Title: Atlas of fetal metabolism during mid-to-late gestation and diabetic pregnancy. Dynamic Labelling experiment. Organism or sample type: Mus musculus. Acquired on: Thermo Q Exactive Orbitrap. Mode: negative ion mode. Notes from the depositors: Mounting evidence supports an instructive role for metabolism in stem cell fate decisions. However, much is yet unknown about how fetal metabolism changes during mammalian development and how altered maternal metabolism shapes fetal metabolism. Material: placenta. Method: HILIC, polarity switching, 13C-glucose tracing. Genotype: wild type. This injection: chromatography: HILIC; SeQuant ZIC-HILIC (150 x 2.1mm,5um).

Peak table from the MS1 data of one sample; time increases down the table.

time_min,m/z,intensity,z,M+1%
10.10,174.917,8.2e3,-,-
10.15,224.915,1.3e5,-,-
10.15,304.900,5.8e4,-,-
10.15,158.943,5.5e4,-,-
10.15,370.871,4.2e4,-,-
10.15,198.935,4.1e4,-,-
10.15,929.297,3.0e4,1,39
10.15,238.928,2.7e4,-,-
10.15,240.889,2.6e4,-,-
10.15,307.994,2.6e4,-,-
10.15,347.986,2.2e4,-,-
10.15,386.846,1.6e4,-,-
10.15,220.899,1.4e4,-,-
10.15,216.927,1.4e4,-,-
10.15,238.909,1.3e4,-,-
10.15,207.936,1.1e4,-,-
10.15,313.900,1.0e4,-,-
10.15,589.909,1.0e4,-,-
10.15,453.951,9.9e3,-,-
10.15,228.948,9.6e3,-,-
10.15,506.830,9.5e3,-,-
10.15,307.950,8.1e3,-,-
10.22,264.908,6.7e4,-,-
10.22,196.027,4.3e4,-,-
10.22,463.965,3.4e4,-,-
10.22,166.974,2.8e4,-,-
10.22,300.884,2.4e4,-,-
10.22,280.881,2.2e4,-,-
10.22,258.903,1.6e4,-,-
10.22,330.879,1.5e4,-,-
10.22,320.874,1.5e4,-,-
10.22,267.957,1.4e4,-,-
10.22,452.817,1.3e4,-,-
10.22,340.876,1.3e4,-,-
10.22,209.090,1.2e4,-,-
10.22,122.906,9.9e3,-,-
10.22,376.860,9.4e3,-,-
10.22,120.995,9.3e3,-,-
10.22,153.091,7.7e3,-,-
10.28,336.015,9.7e4,-,-
10.28,275.017,4.8e4,-,-
10.28,989.318,3.9e4,1,40
10.28,132.922,3.7e4,-,-
10.28,166.017,2.7e4,-,-
10.28,625.184,2.7e4,-,-
10.28,145.060,1.6e4,-,-
10.28,366.843,9.0e3,-,-
10.33,648.032,1.1e5,-,-
10.33,232.924,9.0e4,-,-
10.33,670.014,6.2e4,-,-
10.33,220.504,5.6e4,-,-
10.33,293.044,2.0e4,-,-
10.33,167.943,1.7e4,-,-
10.33,292.891,1.7e4,-,-
10.33,233.923,1.5e4,-,-
10.33,307.150,1.3e4,-,-
10.33,326.850,1.0e4,-,-
10.33,253.086,8.7e3,-,-
10.33,262.144,7.7e3,-,-
10.33,269.103,7.7e3,-,-
10.33,109.028,6.9e3,-,-
10.39,362.050,1.0e5,-,-
10.39,610.088,8.6e4,-,-
10.39,607.078,7.1e4,-,-
10.39,507.961,4.2e4,-,-
10.39,150.041,1.6e4,-,-
10.39,545.171,1.4e4,-,-
10.39,156.951,1.3e4,-,-
10.39,359.870,1.2e4,-,-
10.39,234.920,1.0e4,-,-
10.45,463.997,1.2e5,-,-
10.45,290.967,8.2e4,-,-
10.45,485.980,6.2e4,-,-
10.45,323.028,2.7e4,-,-
10.45,211.000,1.9e4,-,-
10.45,529.943,1.8e4,-,-
10.45,523.938,1.5e4,-,-
10.45,234.944,7.4e3,-,-
10.45,310.901,6.8e3,-,-
10.50,504.942,1.4e5,-,-
10.50,526.923,8.7e4,-,-
10.50,548.905,4.9e4,-,-
10.50,570.887,2.7e4,-,-
10.56,124.006,1.4e5,-,-
10.56,144.055,1.0e4,-,-
10.62,356.386,1.4e5,3,47
10.62,304.060,6.6e4,-,-
10.62,162.892,5.8e4,-,-
10.62,240.870,5.7e4,-,-
10.62,238.869,4.6e4,-,-
10.62,546.073,4.4e4,-,-
10.62,160.891,3.7e4,-,-
10.62,156.893,3.6e4,-,-
10.62,159.893,3.4e4,-,-
10.62,158.892,2.5e4,-,-
10.62,164.894,2.5e4,-,-
10.62,242.872,2.3e4,-,-
10.62,161.893,2.2e4,-,-
10.62,236.869,2.1e4,-,-
10.62,145.050,2.0e4,-,-
